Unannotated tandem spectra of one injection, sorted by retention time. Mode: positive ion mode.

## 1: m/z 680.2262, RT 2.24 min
'660.189','6'
'603.174','6'
'594.674','6'
'533.105','7'
'523.177','6'
'522.164','6'
'514.044','6'
'499.148','8'
'496.199','7'
'367.134','7'
'366.137','32'
'365.134','100'
'363.131','7'
'352.145','7'
'349.067','6'
'339.111','8'
'338.105','14'
'337.156','7'
'337.103','82'
'321.108','6'
'317.112','7'
'313.008','5'
'308.009','6'
'261.109','6'
'206.104','6'
'185.077','12'
'160.985','5'
'154.053','7'

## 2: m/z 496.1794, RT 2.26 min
'347.135','13'
'317.125','11'
'311.110','15'
'300.117','15'
'299.111','12'
'297.146','11'
'281.100','23'
'277.089','8'
'275.136','7'
'272.097','7'
'251.120','8'
'237.013','8'
'227.091','24'
'211.068','11'
'209.076','26'
'191.069','7'
'186.083','12'
'185.079','100'
'154.065','11'
'153.056','23'
'152.038','8'
'150.072','7'
'149.058','7'
'137.056','7'
'133.049','12'
'125.061','13'
'115.040','8'
'106.035','7'

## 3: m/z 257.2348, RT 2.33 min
'255.122','24'
'248.116','27'
'247.162','30'
'241.148','27'
'239.125','36'
'237.218','40'
'237.126','25'
'223.137','31'
'215.193','26'
'212.170','24'
'205.120','31'
'205.081','24'
'201.179','26'
'197.010','26'
'165.085','40'
'163.144','26'
'163.072','100'
'154.130','24'
'154.073','24'
'149.131','26'
'145.118','26'
'141.089','24'
'140.059','24'
'139.110','25'
'133.064','27'
'117.087','28'
'113.061','28'
'105.035','23'

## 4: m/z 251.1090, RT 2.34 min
'249.111','100'
'247.969','53'
'233.096','45'
'230.080','74'
'227.941','76'
'214.085','53'
'211.129','50'
'207.036','61'
'193.059','58'
'184.051','63'
'175.092','61'
'170.119','55'
'162.074','61'
'161.128','55'
'157.004','53'
'156.078','50'
'154.973','63'
'150.977','58'
'141.068','68'
'139.035','55'
'124.082','76'
'120.078','61'
'120.008','53'
'109.099','58'
'98.975','53'

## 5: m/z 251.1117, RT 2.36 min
'249.107','100'
'247.059','32'
'233.072','36'
'232.105','53'
'231.055','43'
'229.053','31'
'223.095','31'
'216.941','29'
'215.012','31'
'202.065','32'
'201.097','36'
'196.138','33'
'192.099','32'
'191.109','31'
'189.124','31'
'180.978','31'
'175.076','38'
'163.078','29'
'161.098','29'
'147.079','43'
'146.073','31'
'129.068','28'
'125.095','31'
'121.104','32'
'113.059','32'
'106.038','36'
'99.986','42'
'94.024','29'

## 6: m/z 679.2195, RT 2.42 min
'677.377','6'
'636.960','7'
'522.150','8'
'512.127','7'
'466.210','7'
'462.226','7'
'454.967','7'
'423.092','7'
'384.389','7'
'369.226','6'
'366.135','47'
'365.135','100'
'359.070','9'
'347.105','7'
'338.104','21'
'337.104','86'
'314.939','7'
'302.964','7'
'299.121','7'
'296.151','6'
'281.128','6'
'261.106','10'
'260.102','6'
'255.051','6'
'199.067','7'
'182.074','7'
'163.075','7'
'129.099','13'

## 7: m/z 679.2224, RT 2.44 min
'607.680','5'
'577.177','5'
'505.123','5'
'459.128','5'
'408.056','5'
'406.174','5'
'367.134','8'
'366.136','27'
'365.135','100'
'365.089','5'
'365.063','6'
'346.161','5'
'340.147','5'
'339.143','5'
'338.106','14'
'337.104','41'
'324.111','5'
'295.087','5'
'271.043','5'
'265.070','4'
'254.061','6'
'223.073','6'
'221.078','5'
'209.950','5'
'177.097','4'
'163.070','4'
'149.048','4'
'105.030','5'

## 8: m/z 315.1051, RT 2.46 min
'307.120','7'
'299.090','8'
'298.179','8'
'277.128','8'
'273.122','9'
'258.945','8'
'253.007','7'
'237.096','8'
'226.084','8'
'217.193','9'
'211.070','8'
'209.118','8'
'182.090','8'
'178.092','17'
'177.090','88'
'176.117','8'
'160.058','10'
'157.086','8'
'157.051','10'
'155.101','13'
'153.070','8'
'150.064','13'
'149.058','100'
'145.097','9'
'133.064','7'
'117.073','7'
'108.020','10'
'105.032','53'

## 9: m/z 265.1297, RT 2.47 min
'263.199','37'
'249.143','27'
'249.111','100'
'248.130','31'
'231.136','25'
'227.077','26'
'220.144','25'
'211.115','41'
'205.119','26'
'205.077','24'
'199.116','24'
'198.921','25'
'193.082','58'
'189.107','24'
'186.071','24'
'185.012','26'
'173.051','25'
'171.120','29'
'160.080','32'
'159.077','38'
'145.102','26'
'143.082','39'
'142.071','41'
'129.066','35'
'119.049','26'
'116.060','26'
'111.110','25'
'111.043','25'

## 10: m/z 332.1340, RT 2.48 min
'316.125','4'
'315.295','4'
'313.684','4'
'313.202','6'
'296.150','4'
'287.089','4'
'278.132','4'
'245.110','4'
'229.149','4'
'228.067','4'
'225.110','4'
'202.071','4'
'191.180','4'
'189.061','4'
'176.077','5'
'173.126','4'
'173.051','5'
'161.063','3'
'151.070','4'
'151.033','4'
'150.060','15'
'149.058','100'
'129.065','4'
'128.986','4'
'107.049','6'
'106.034','4'
'105.033','22'
'85.978','4'

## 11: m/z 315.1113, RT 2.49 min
'313.147','7'
'300.181','7'
'285.108','7'
'275.258','7'
'270.136','8'
'263.131','8'
'235.113','8'
'218.193','7'
'215.062','8'
'209.118','8'
'185.126','8'
'182.071','7'
'178.093','8'
'177.088','67'
'170.054','9'
'167.067','8'
'165.026','7'
'151.065','7'
'150.061','34'
'149.058','100'
'133.101','7'
'130.063','8'
'129.072','7'
'123.041','9'
'107.034','7'
'106.038','10'
'105.032','43'
'95.086','9'

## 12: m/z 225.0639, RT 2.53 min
'225.064','4'
'223.125','4'
'209.151','6'
'208.067','13'
'207.063','100'
'192.041','10'
'176.042','6'
'175.038','33'
'149.021','6'
'147.044','11'
'145.929','3'
'139.073','3'
'127.076','5'
'123.079','5'
'121.029','8'
'119.047','7'
'108.020','3'
'100.046','3'

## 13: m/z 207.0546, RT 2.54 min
'205.048','8'
'195.051','8'
'192.040','25'
'191.150','7'
'188.045','8'
'179.070','8'
'176.040','8'
'175.037','100'
'170.129','7'
'164.100','8'
'159.118','22'
'157.036','8'
'149.094','10'
'149.024','7'
'147.044','38'
'139.108','7'
'138.958','7'
'136.850','7'
'135.944','8'
'132.022','12'
'122.913','8'
'121.097','8'
'121.023','7'
'120.049','7'
'119.049','40'
'116.053','14'
'111.081','7'
'109.104','7'

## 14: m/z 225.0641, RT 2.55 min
'208.066','16'
'207.102','8'
'207.063','100'
'193.050','3'
'192.042','12'
'191.191','3'
'191.143','8'
'191.103','3'
'183.062','4'
'179.100','4'
'176.040','4'
'175.037','30'
'163.144','3'
'149.092','5'
'149.057','5'
'149.021','3'
'147.042','18'
'141.958','3'
'133.101','3'
'132.020','3'
'125.089','3'
'119.047','8'
'108.055','4'
'107.055','3'
'106.039','3'
'90.046','4'

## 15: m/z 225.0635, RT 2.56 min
'223.131','4'
'209.152','5'
'209.056','4'
'208.068','27'
'207.134','6'
'207.062','100'
'192.040','12'
'191.104','4'
'183.064','4'
'180.110','5'
'176.041','5'
'175.038','58'
'163.113','4'
'157.039','6'
'153.058','4'
'151.108','6'
'149.059','7'
'147.043','20'
'135.043','12'
'128.076','4'
'123.079','4'
'120.019','4'
'119.047','10'
'118.041','6'
'113.023','4'
'104.025','7'
'93.072','4'
'89.039','5'

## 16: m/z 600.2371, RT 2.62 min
'513.702','9'
'476.088','9'
'375.202','9'
'365.131','37'
'356.089','9'
'353.183','9'
'334.189','10'
'268.122','18'
'267.122','73'
'251.126','34'
'250.115','26'
'249.109','100'
'239.988','9'
'226.021','9'
'222.036','9'
'219.098','9'
'216.075','9'
'204.075','9'
'203.067','15'
'195.073','9'
'187.071','11'
'186.030','9'
'185.042','11'
'175.119','9'
'163.075','35'
'159.075','9'
'116.064','18'
'105.032','13'

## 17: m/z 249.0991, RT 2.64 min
'247.235','55'
'235.971','71'
'231.101','91'
'222.149','55'
'217.143','57'
'209.020','64'
'201.086','100'
'187.077','95'
'175.071','55'
'172.069','52'
'171.076','52'
'171.035','55'
'163.151','55'
'161.093','60'
'160.050','57'
'159.082','88'
'157.066','71'
'153.085','64'
'147.074','64'
'144.054','79'
'141.068','64'
'132.087','55'
'131.047','52'
'128.062','71'
'126.096','52'
'118.084','57'
'108.024','62'
'104.060','67'

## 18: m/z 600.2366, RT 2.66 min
'416.071','6'
'405.185','5'
'400.654','4'
'366.140','6'
'365.133','19'
'337.103','6'
'283.149','6'
'269.129','6'
'268.126','10'
'267.122','66'
'261.110','7'
'251.123','16'
'250.113','27'
'249.111','100'
'249.069','5'
'234.087','5'
'231.098','5'
'221.077','6'
'211.210','5'
'205.086','7'
'204.071','7'
'201.083','6'
'187.072','9'
'163.074','9'
'161.093','7'
'159.079','5'
'129.068','5'
'107.047','4'

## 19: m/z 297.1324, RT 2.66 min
'293.260','9'
'279.136','15'
'275.260','28'
'267.100','9'
'261.135','10'
'258.246','12'
'257.247','100'
'253.100','10'
'250.078','10'
'239.233','18'
'237.085','16'
'233.040','13'
'232.093','11'
'221.225','10'
'213.081','9'
'212.078','10'
'211.071','30'
'209.118','10'
'189.066','10'
'179.177','10'
'178.072','17'
'177.090','24'
'141.068','10'
'135.079','11'
'132.053','10'
'117.092','11'
'116.062','12'
'99.117','8'

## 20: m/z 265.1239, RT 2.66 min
'250.115','13'
'249.167','6'
'249.110','100'
'237.118','6'
'231.100','17'
'223.045','6'
'219.100','6'
'207.066','9'
'205.082','9'
'192.047','6'
'190.067','8'
'189.090','15'
'173.059','6'
'171.081','7'
'161.057','9'
'159.078','9'
'155.058','10'
'151.111','7'
'145.064','9'
'144.056','12'
'134.043','8'
'129.069','14'
'128.061','17'
'127.052','6'
'123.043','6'
'116.060','9'
'115.052','18'
'114.961','6'

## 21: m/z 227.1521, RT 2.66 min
'211.164','5'
'209.159','9'
'208.066','18'
'207.137','5'
'207.063','100'
'192.141','5'
'192.038','7'
'176.043','14'
'175.037','31'
'163.146','5'
'157.034','7'
'151.136','5'
'149.095','9'
'149.056','12'
'148.048','7'
'147.042','20'
'146.039','6'
'133.096','7'
'125.095','5'
'123.080','8'
'121.027','5'
'120.050','8'
'119.046','9'
'118.039','9'
'109.099','8'
'105.032','8'
'99.044','5'
'97.028','5'

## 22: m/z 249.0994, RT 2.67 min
'247.097','30'
'231.101','63'
'221.120','40'
'219.100','29'
'204.075','100'
'202.060','23'
'201.049','34'
'199.071','31'
'189.090','49'
'187.114','23'
'187.073','83'
'181.083','42'
'179.004','26'
'171.080','33'
'167.075','46'
'161.058','35'
'159.078','75'
'158.074','32'
'155.057','30'
'146.069','25'
'145.066','36'
'144.055','29'
'141.067','38'
'132.088','37'
'131.083','26'
'129.068','32'
'115.052','50'
'95.088','28'

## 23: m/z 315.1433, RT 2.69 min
'313.161','6'
'281.139','6'
'280.137','9'
'279.234','6'
'279.137','30'
'273.266','6'
'265.034','6'
'221.113','7'
'213.081','6'
'211.073','16'
'202.043','6'
'199.074','9'
'193.123','6'
'181.043','6'
'178.091','6'
'177.089','31'
'150.064','16'
'149.059','100'
'145.062','11'
'144.076','7'
'131.086','7'
'129.068','6'
'123.041','7'
'121.082','6'
'120.080','11'
'118.041','6'
'106.037','11'
'105.032','28'

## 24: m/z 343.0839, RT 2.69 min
'341.261','3'
'341.192','4'
'341.151','4'
'327.086','4'
'325.087','6'
'199.061','3'
'182.051','5'
'181.048','29'
'168.985','3'
'167.070','4'
'164.078','11'
'163.074','100'
'157.083','4'
'105.032','31'

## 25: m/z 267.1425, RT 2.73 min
'265.280','21'
'265.137','100'
'265.103','36'
'249.111','65'
'229.214','30'
'226.086','21'
'224.133','22'
'222.024','25'
'221.030','24'
'207.090','20'
'207.061','22'
'178.999','21'
'178.917','20'
'171.119','20'
'167.106','22'
'165.082','20'
'155.104','34'
'149.090','42'
'141.068','20'
'139.052','22'
'135.079','27'
'127.101','22'
'123.114','31'
'119.082','23'
'115.054','27'
'113.066','27'
'105.030','21'
'103.035','21'

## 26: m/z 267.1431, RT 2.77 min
'265.139','100'
'265.103','23'
'249.146','22'
'249.112','99'
'231.134','27'
'229.209','18'
'223.098','18'
'221.148','17'
'209.112','17'
'207.061','69'
'205.085','47'
'204.051','18'
'190.063','28'
'189.092','19'
'187.075','36'
'181.082','19'
'173.057','77'
'172.048','21'
'167.107','19'
'161.091','21'
'159.079','17'
'141.089','17'
'123.116','22'
'119.081','27'
'115.056','21'
'112.087','17'
'109.099','28'
'99.043','17'

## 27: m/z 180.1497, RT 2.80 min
'178.165','13'
'171.063','17'
'166.062','18'
'165.064','15'
'164.131','15'
'163.939','13'
'163.130','100'
'163.026','13'
'162.031','18'
'161.098','15'
'161.056','18'
'154.076','14'
'153.102','13'
'153.085','13'
'153.055','39'
'153.011','15'
'151.077','13'
'147.047','49'
'138.027','14'
'133.069','13'
'129.058','13'
'123.046','29'
'123.008','13'
'122.022','13'
'110.033','17'
'107.068','65'
'101.093','29'

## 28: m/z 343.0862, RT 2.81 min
'325.087','23'
'323.210','5'
'282.008','5'
'245.106','6'
'235.055','5'
'230.068','5'
'218.055','5'
'199.062','9'
'187.109','5'
'182.050','17'
'181.047','100'
'165.082','5'
'164.078','19'
'163.073','91'
'155.069','5'
'151.985','4'
'149.048','5'
'145.049','4'
'140.047','7'
'138.028','7'
'137.053','5'
'133.101','5'
'125.028','6'
'121.028','5'
'109.031','6'
'106.039','9'
'105.033','27'
'97.028','5'

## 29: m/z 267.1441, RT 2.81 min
'265.139','34'
'251.166','10'
'250.150','8'
'250.113','22'
'249.143','13'
'249.109','100'
'248.113','10'
'247.087','15'
'238.165','8'
'218.086','8'
'205.089','17'
'189.088','11'
'189.062','10'
'187.074','14'
'185.056','8'
'184.999','8'
'173.059','13'
'170.999','8'
'166.998','8'
'161.057','7'
'155.058','8'
'151.038','7'
'147.118','8'
'130.070','8'
'127.079','8'
'116.063','9'
'105.031','7'
'99.042','7'

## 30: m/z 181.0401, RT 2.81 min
'179.105','15'
'179.069','58'
'171.064','14'
'165.089','23'
'163.129','100'
'163.039','13'
'161.058','31'
'160.073','27'
'158.988','16'
'153.054','37'
'150.060','16'
'147.042','42'
'141.070','13'
'139.073','14'
'136.079','14'
'133.062','12'
'123.007','18'
'120.051','15'
'119.048','24'
'118.039','13'
'115.948','16'
'108.020','20'
'107.070','48'
'107.047','15'
'105.071','13'
'101.093','13'
'97.971','15'
'95.012','18'

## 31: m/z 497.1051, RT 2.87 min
'495.177','5'
'489.987','5'
'482.154','6'
'368.153','5'
'347.117','7'
'344.140','5'
'344.099','7'
'343.102','17'
'338.107','12'
'337.102','43'
'330.662','5'
'325.091','9'
'297.145','5'
'279.140','6'
'267.155','12'
'199.057','10'
'185.113','5'
'183.057','5'
'182.050','13'
'181.047','100'
'167.067','9'
'163.136','4'
'155.068','5'
'153.051','9'
'149.058','10'
'140.048','4'
'138.028','4'
'110.038','6'

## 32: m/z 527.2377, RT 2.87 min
'525.134','8'
'485.057','7'
'443.371','7'
'438.141','8'
'366.140','22'
'365.136','100'
'363.192','7'
'333.074','7'
'327.159','12'
'326.093','8'
'295.129','12'
'293.168','8'
'271.091','7'
'267.153','13'
'265.102','8'
'261.103','7'
'233.075','13'
'223.048','7'
'185.111','8'
'181.049','13'
'163.069','12'
'153.051','12'
'148.050','8'
'137.057','25'
'129.061','7'
'127.040','8'
'123.041','8'
'110.073','8'

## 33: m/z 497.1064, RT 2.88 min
'495.169','6'
'485.263','6'
'349.171','6'
'344.101','6'
'343.102','24'
'339.109','9'
'338.105','15'
'337.104','59'
'325.094','9'
'315.121','8'
'313.088','9'
'298.148','6'
'297.152','9'
'292.096','6'
'285.129','6'
'271.087','6'
'268.155','6'
'267.159','8'
'251.050','6'
'208.061','6'
'199.060','12'
'187.106','6'
'182.054','16'
'181.047','100'
'167.068','10'
'149.057','10'
'109.026','6'
'105.027','6'

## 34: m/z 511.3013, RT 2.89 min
'507.516','8'
'496.588','8'
'463.185','9'
'428.655','8'
'347.167','8'
'340.150','7'
'313.092','10'
'284.078','8'
'271.093','10'
'268.154','12'
'267.155','100'
'266.917','9'
'249.088','8'
'245.072','13'
'244.093','8'
'235.992','8'
'225.000','10'
'199.059','14'
'194.088','7'
'189.838','7'
'183.075','8'
'181.049','13'
'153.067','8'
'143.018','8'
'129.100','8'
'123.043','8'
'121.097','10'
'105.032','7'

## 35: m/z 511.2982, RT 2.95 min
'508.277','6'
'418.153','6'
'417.840','7'
'388.143','6'
'380.186','7'
'365.127','5'
'349.163','6'
'343.200','6'
'333.088','6'
'322.113','6'
'309.095','6'
'305.099','6'
'289.100','6'
'268.158','15'
'267.154','100'
'253.089','6'
'220.103','6'
'206.093','5'
'199.052','6'
'196.074','6'
'194.069','5'
'181.120','6'
'181.049','17'
'149.063','6'
'145.101','5'
'137.058','5'
'110.070','6'
'109.062','6'

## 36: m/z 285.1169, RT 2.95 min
'283.150','59'
'269.139','100'
'263.080','93'
'261.038','98'
'252.071','41'
'251.156','49'
'251.121','59'
'246.075','49'
'243.231','64'
'227.155','41'
'215.085','43'
'209.113','59'
'206.098','39'
'191.103','39'
'184.102','39'
'183.105','69'
'181.099','44'
'165.086','57'
'163.022','39'
'153.124','69'
'151.077','48'
'150.130','41'
'143.111','39'
'141.018','46'
'125.129','82'
'113.062','41'
'105.028','39'
'103.073','59'

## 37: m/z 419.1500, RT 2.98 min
'417.189','14'
'402.171','13'
'401.149','24'
'383.147','37'
'371.142','15'
'351.121','22'
'343.113','16'
'340.132','14'
'331.117','29'
'330.108','19'
'307.096','12'
'265.105','34'
'247.094','49'
'235.095','44'
'231.103','14'
'231.082','19'
'217.084','58'
'211.092','13'
'208.050','14'
'206.089','23'
'205.084','100'
'190.060','47'
'183.063','16'
'173.056','20'
'167.066','44'
'161.058','19'
'145.064','30'
'115.052','16'

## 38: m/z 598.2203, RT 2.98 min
'417.156','14'
'403.163','12'
'402.167','12'
'401.155','23'
'384.154','19'
'365.138','19'
'343.155','14'
'315.082','13'
'283.150','15'
'266.107','12'
'265.106','100'
'245.069','15'
'235.094','28'
'233.078','19'
'223.093','10'
'217.083','15'
'206.084','12'
'205.085','36'
'202.062','10'
'190.059','18'
'181.048','14'
'180.089','12'
'173.054','18'
'167.069','20'
'163.072','10'
'160.084','10'
'145.063','13'
'132.055','12'

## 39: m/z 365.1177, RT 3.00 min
'362.117','44'
'328.228','44'
'327.211','37'
'322.107','41'
'285.283','37'
'274.059','51'
'269.098','42'
'263.077','71'
'236.138','100'
'227.059','39'
'220.029','37'
'213.113','41'
'200.089','46'
'193.131','42'
'177.052','36'
'168.977','41'
'163.073','37'
'161.134','39'
'153.016','44'
'148.048','70'
'144.054','44'
'134.094','44'
'130.929','36'
'121.064','37'
'120.972','37'
'112.989','36'
'109.068','36'
'95.045','36'

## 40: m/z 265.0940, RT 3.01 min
'263.123','22'
'247.087','17'
'235.095','24'
'229.143','11'
'223.093','9'
'219.034','12'
'217.084','58'
'209.114','52'
'209.037','11'
'205.084','91'
'203.069','28'
'201.047','14'
'197.116','13'
'190.061','54'
'174.056','10'
'173.058','100'
'167.097','11'
'167.062','9'
'145.105','9'
'145.063','37'
'132.055','9'
'128.060','16'
'127.053','11'
'117.068','13'
'116.055','13'
'115.053','28'
'95.046','10'
'93.076','9'

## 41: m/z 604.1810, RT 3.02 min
'557.332','19'
'481.155','19'
'415.161','55'
'402.160','23'
'401.156','70'
'369.133','23'
'366.137','23'
'365.137','88'
'363.175','21'
'324.172','19'
'307.149','27'
'268.088','21'
'265.105','100'
'263.077','25'
'261.107','23'
'235.091','53'
'218.087','29'
'217.085','58'
'209.046','35'
'205.083','53'
'182.055','22'
'173.060','46'
'167.071','45'
'163.073','18'
'161.057','32'
'145.057','27'
'133.060','19'
'106.039','27'

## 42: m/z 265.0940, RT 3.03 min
'263.127','29'
'260.163','11'
'249.148','38'
'245.068','14'
'235.096','17'
'231.140','13'
'229.144','12'
'217.085','28'
'209.117','60'
'207.137','21'
'206.085','27'
'205.085','100'
'190.059','29'
'179.108','10'
'175.036','10'
'174.061','22'
'173.059','48'
'155.101','10'
'147.077','10'
'147.043','12'
'145.066','19'
'135.083','10'
'128.063','17'
'123.076','10'
'115.053','16'
'102.051','11'
'101.058','15'
'91.054','10'

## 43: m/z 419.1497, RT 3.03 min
'402.158','16'
'401.161','21'
'384.147','13'
'383.146','25'
'371.143','13'
'351.123','14'
'331.112','16'
'330.106','28'
'323.128','12'
'265.105','18'
'247.094','35'
'235.095','29'
'233.078','20'
'219.100','13'
'217.082','38'
'207.068','18'
'206.086','26'
'205.084','100'
'202.055','13'
'193.081','14'
'190.060','36'
'173.057','44'
'168.072','15'
'167.068','48'
'156.055','13'
'145.064','20'
'123.045','12'
'115.052','34'

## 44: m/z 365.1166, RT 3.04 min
'354.713','73'
'354.133','70'
'348.221','70'
'328.219','70'
'309.208','100'
'293.215','67'
'291.180','77'
'286.177','63'
'285.276','67'
'274.092','70'
'271.081','73'
'267.265','73'
'260.994','67'
'248.151','67'
'243.099','67'
'233.042','63'
'219.098','73'
'215.129','87'
'189.110','77'
'183.087','83'
'176.061','63'
'151.089','70'
'149.860','83'
'149.019','70'
'147.980','83'
'131.086','87'
'107.086','80'
'106.037','73'

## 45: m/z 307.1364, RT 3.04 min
'305.133','100'
'291.027','28'
'290.224','30'
'289.149','28'
'277.254','30'
'265.092','31'
'263.108','30'
'263.073','26'
'261.135','25'
'253.152','32'
'234.094','26'
'230.998','25'
'223.131','31'
'217.114','34'
'217.055','25'
'201.108','30'
'195.084','25'
'192.135','29'
'191.081','29'
'173.104','35'
'171.080','29'
'167.106','24'
'163.088','26'
'146.104','38'
'139.075','25'
'137.057','29'
'107.082','28'
'97.066','30'

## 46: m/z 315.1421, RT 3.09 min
'297.154','6'
'296.137','9'
'283.158','7'
'239.133','6'
'237.084','8'
'231.082','5'
'226.098','5'
'223.131','6'
'216.133','6'
'211.074','6'
'194.069','6'
'187.109','9'
'178.095','9'
'177.089','30'
'176.072','6'
'159.078','7'
'150.061','14'
'149.058','100'
'147.065','6'
'143.037','6'
'133.062','13'
'125.049','6'
'123.079','5'
'121.062','10'
'108.052','5'
'107.048','43'
'106.035','7'
'105.032','29'

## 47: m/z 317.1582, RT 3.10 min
'311.091','6'
'299.146','6'
'265.181','10'
'260.102','5'
'259.087','6'
'219.207','5'
'213.113','5'
'191.107','6'
'189.986','5'
'187.143','5'
'187.112','16'
'181.127','6'
'178.091','7'
'177.090','57'
'174.096','5'
'157.118','5'
'150.061','7'
'149.058','100'
'147.076','10'
'145.060','5'
'133.063','56'
'108.052','18'
'107.048','59'
'106.039','5'
'105.067','9'
'105.032','28'
'99.040','5'
'95.051','7'

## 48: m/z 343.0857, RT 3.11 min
'341.196','6'
'327.156','4'
'325.083','7'
'293.128','4'
'285.159','5'
'283.158','5'
'271.167','4'
'258.089','5'
'245.050','5'
'213.046','4'
'208.004','4'
'183.097','4'
'182.053','5'
'181.051','16'
'180.158','4'
'179.058','5'
'174.073','4'
'164.078','17'
'163.074','100'
'155.069','4'
'152.068','4'
'133.067','4'
'125.063','4'
'122.029','4'
'115.053','5'
'107.036','5'
'105.032','52'
'102.058','4'

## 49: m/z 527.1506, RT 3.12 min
'525.136','5'
'456.129','4'
'366.139','5'
'365.195','4'
'365.136','15'
'348.113','4'
'345.101','6'
'344.099','9'
'343.098','35'
'340.099','4'
'337.095','6'
'331.148','5'
'325.088','18'
'283.149','5'
'267.158','4'
'211.089','6'
'199.059','27'
'186.080','8'
'185.079','32'
'182.051','11'
'181.048','100'
'180.994','4'
'153.052','24'
'151.035','4'
'140.046','7'
'125.056','8'
'119.051','4'
'110.034','7'

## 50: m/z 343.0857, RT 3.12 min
'341.254','5'
'341.160','14'
'326.093','5'
'311.175','4'
'308.159','4'
'307.182','9'
'301.142','4'
'295.186','4'
'275.047','5'
'255.057','4'
'253.114','4'
'241.160','5'
'235.137','4'
'224.040','4'
'209.118','4'
'182.050','8'
'181.047','9'
'175.071','5'
'165.077','4'
'164.077','16'
'163.074','100'
'161.058','5'
'145.063','4'
'139.038','5'
'137.054','6'
'106.036','8'
'105.069','8'
'105.032','47'

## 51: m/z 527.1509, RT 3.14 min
'473.275','5'
'473.069','5'
'423.103','5'
'373.114','5'
'365.139','5'
'343.100','17'
'333.088','5'
'332.029','5'
'325.092','15'
'283.087','5'
'245.113','5'
'233.079','12'
'230.068','5'
'217.102','5'
'199.058','15'
'197.014','5'
'185.078','22'
'182.051','14'
'181.048','100'
'171.061','5'
'154.061','9'
'153.052','13'
'149.059','5'
'140.048','7'
'138.035','5'
'126.060','5'
'125.056','9'
'119.017','5'

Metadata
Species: Homo sapiens
MS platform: maXis
Study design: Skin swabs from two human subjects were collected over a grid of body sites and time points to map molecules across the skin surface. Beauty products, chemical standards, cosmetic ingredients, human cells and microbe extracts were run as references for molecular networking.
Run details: material: skin swab
Title: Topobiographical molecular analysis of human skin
